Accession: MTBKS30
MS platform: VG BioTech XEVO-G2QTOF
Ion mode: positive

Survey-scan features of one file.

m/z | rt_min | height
500.121 | 2.88 | 7.0e1
447.110 | 2.89 | 7.8e2
139.035 | 2.89 | 6.4e1
518.138 | 2.89 | 4.0e1
157.051 | 2.91 | 1.3e2
129.054 | 2.91 | 7.7e1
628.164 | 2.94 | 7.5e1
517.136 | 3.00 | 9.7e1
447.109 | 3.02 | 1.9e2
710.211 | 3.02 | 5.1e1
325.069 | 3.02 | 7.4e1
107.047 | 3.06 | 2.1e2
163.039 | 3.07 | 8.0e3
145.028 | 3.07 | 3.4e3
135.044 | 3.07 | 2.7e3
117.033 | 3.07 | 2.0e3
89.039 | 3.07 | 1.4e3
79.054 | 3.08 | 2.3e2
107.053 | 3.08 | 2.2e2
108.052 | 3.08 | 6.7e1
90.046 | 3.15 | 7.6e1
89.042 | 3.17 | 2.4e2
135.047 | 3.18 | 2.3e2
89.035 | 3.18 | 1.2e2
147.043 | 3.18 | 5.9e1
164.046 | 3.19 | 3.9e1
163.042 | 3.27 | 1.9e2
163.039 | 3.39 | 3.5e3
117.033 | 3.39 | 7.3e2
89.038 | 3.39 | 5.2e2
145.028 | 3.40 | 1.2e3
135.044 | 3.40 | 7.7e2
240.159 | 3.46 | 2.9e3
140.106 | 3.46 | 1.5e3
112.075 | 3.46 | 5.9e2
96.081 | 3.46 | 3.4e2
94.065 | 3.46 | 4.8e1
86.096 | 3.54 | 1.2e3
235.180 | 3.55 | 1.5e3
932.243 | 3.65 | 1.5e3
639.132 | 3.66 | 8.5e1
639.113 | 3.66 | 1.1e2
682.164 | 3.67 | 3.7e1
723.242 | 3.67 | 3.5e1
852.273 | 3.69 | 1.6e2
934.229 | 3.69 | 2.2e2
689.223 | 3.74 | 1.4e2
819.266 | 3.74 | 1.1e2
179.049 | 3.74 | 8.4e1
919.245 | 3.74 | 1.3e2
623.124 | 3.74 | 9.9e1
689.248 | 3.75 | 1.5e2
836.278 | 3.75 | 9.4e1
917.170 | 3.75 | 3.7e1
916.248 | 3.75 | 1.9e3
918.271 | 3.75 | 2.3e2
818.268 | 3.75 | 2.0e2
543.168 | 3.75 | 4.6e1
493.176 | 3.76 | 6.5e1
684.184 | 3.76 | 5.7e1
224.165 | 3.80 | 2.6e3
648.211 | 3.89 | 1.4e3
630.200 | 3.89 | 6.0e2
177.055 | 3.96 | 2.4e2
165.016 | 4.07 | 9.8e1
303.049 | 4.08 | 3.5e3
153.015 | 4.08 | 3.8e2
137.022 | 4.08 | 2.4e2
449.108 | 4.11 | 4.9e3
153.019 | 4.11 | 4.1e2
135.046 | 4.11 | 9.5e1
287.055 | 4.12 | 1.9e4
451.099 | 4.15 | 7.5e1
133.099 | 4.36 | 3.1e2
191.144 | 4.38 | 8.4e1
509.184 | 4.43 | 3.1e2
648.213 | 4.45 | 1.5e3
122.024 | 4.46 | 1.4e2
271.060 | 4.49 | 2.9e3
433.112 | 4.50 | 7.1e2
464.132 | 4.61 | 1.2e2
493.187 | 4.65 | 1.6e2
122.028 | 4.66 | 1.5e2
632.220 | 4.68 | 1.2e3
614.202 | 4.68 | 6.8e1
635.218 | 4.68 | 6.4e1
528.188 | 4.78 | 1.6e2
463.182 | 4.78 | 1.3e2
122.027 | 4.79 | 6.8e2
451.140 | 4.79 | 4.7e1
648.211 | 4.79 | 5.6e3
509.183 | 4.79 | 1.2e3
527.189 | 4.79 | 6.4e2
499.198 | 4.79 | 1.8e2
481.190 | 4.79 | 1.4e2
481.174 | 4.80 | 2.0e2
492.190 | 4.80 | 7.3e1
651.211 | 4.81 | 1.8e2
631.184 | 4.89 | 1.4e2
630.195 | 4.89 | 2.5e2
